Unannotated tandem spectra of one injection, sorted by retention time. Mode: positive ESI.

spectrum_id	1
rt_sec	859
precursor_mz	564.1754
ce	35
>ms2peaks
199.1319(16)
323.7930(13)
331.2338(15)
359.9504(100)
361.3382(60)
366.6937(25)
384.2679(17)
394.0699(14)
431.4041(23)
435.3577(20)
441.9932(12)
444.1741(13)
446.8260(12)
448.9619(13)
520.2502(17)
545.5841(38)
546.2867(55)
554.2105(16)

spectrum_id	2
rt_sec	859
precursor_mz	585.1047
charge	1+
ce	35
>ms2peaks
232.8924(9)
243.1079(19)
319.1713(7)
321.1176(16)
381.1104(100)
393.0642(11)
404.9664(26)
422.3535(8)
423.1094(9)
439.3349(9)
451.1198(23)
452.0579(8)
456.2440(96)
493.1396(9)
494.4828(10)
510.2054(9)
541.2907(17)
567.0762(58)

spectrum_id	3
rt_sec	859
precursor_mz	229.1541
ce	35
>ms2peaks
69.9475(16)
113.9372(4)
124.0168(6)
125.9919(3)
142.0191(100)
169.9602(9)
211.1016(3)

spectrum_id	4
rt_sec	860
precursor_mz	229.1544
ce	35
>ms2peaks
70.0301(17)
113.9475(3)
124.0203(7)
126.0473(3)
141.9493(100)
170.0606(10)
211.0167(4)

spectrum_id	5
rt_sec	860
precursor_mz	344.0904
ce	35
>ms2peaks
225.0229(3)
269.0377(41)
280.0555(2)
298.1430(2)
326.1490(100)

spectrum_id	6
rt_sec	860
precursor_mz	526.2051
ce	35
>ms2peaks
232.8304(15)
240.7600(13)
274.0687(11)
320.9560(17)
322.1682(18)
352.1206(11)
353.3869(20)
361.2972(18)
379.2078(32)
396.9951(57)
397.9851(14)
451.4359(23)
463.8571(21)
464.5090(13)
482.0135(18)
490.0253(29)
507.9684(100)
508.5826(20)

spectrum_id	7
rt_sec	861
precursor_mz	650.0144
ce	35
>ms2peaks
341.3967(40)
345.9102(26)
400.1376(34)
402.8420(43)
408.8441(25)
425.3344(66)
427.2125(59)
441.9833(24)
447.6900(52)
458.0316(61)
474.3641(27)
486.9983(42)
488.1110(100)
514.3640(49)
560.0660(56)
575.2807(24)
613.0153(47)
631.2354(59)

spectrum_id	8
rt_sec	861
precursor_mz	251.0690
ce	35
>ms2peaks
104.9900(2)
121.9570(100)
130.0019(11)
205.0925(4)
232.9499(17)
233.9974(21)

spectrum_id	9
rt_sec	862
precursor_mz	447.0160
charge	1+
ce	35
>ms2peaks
151.9382(54)
153.0238(9)
231.2763(9)
245.9774(12)
249.0078(19)
255.2376(9)
276.3379(13)
282.2526(17)
285.3074(12)
292.8399(10)
312.9716(13)
314.2641(45)
327.8776(10)
354.8741(31)
385.0846(11)
405.4319(9)
410.7995(22)
428.9947(100)

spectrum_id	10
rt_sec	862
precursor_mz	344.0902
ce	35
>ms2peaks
225.1004(4)
269.0688(39)
298.0951(3)
326.0980(100)

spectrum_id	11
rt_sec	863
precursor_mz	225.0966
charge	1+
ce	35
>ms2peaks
104.9735(11)
119.9309(4)
120.9990(5)
126.8597(4)
142.9990(4)
147.0459(11)
153.0262(3)
162.9581(3)
165.0930(11)
167.0684(13)
179.1743(22)
181.0460(5)
183.9714(5)
189.9396(19)
197.1290(14)
207.0257(100)
208.0456(13)
208.9107(13)

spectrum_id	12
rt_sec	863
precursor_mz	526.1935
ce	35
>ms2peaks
220.9219(9)
255.0074(12)
281.2049(14)
300.1688(13)
304.1385(12)
321.8890(51)
335.9990(10)
347.9443(9)
362.3911(14)
364.0433(19)
378.9753(25)
380.2346(14)
391.9746(16)
397.0537(100)
435.8829(18)
437.1949(15)
489.8874(17)
507.9835(70)

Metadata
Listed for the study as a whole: Petroselinum crispum, blank sample
Mass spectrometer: LTQ-FT (Thermo Fisher Scientific)
This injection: treatment: greenhouse grown; tissue: shoot; cultivar: Paramount
Project: LC-MS analysis of parsley
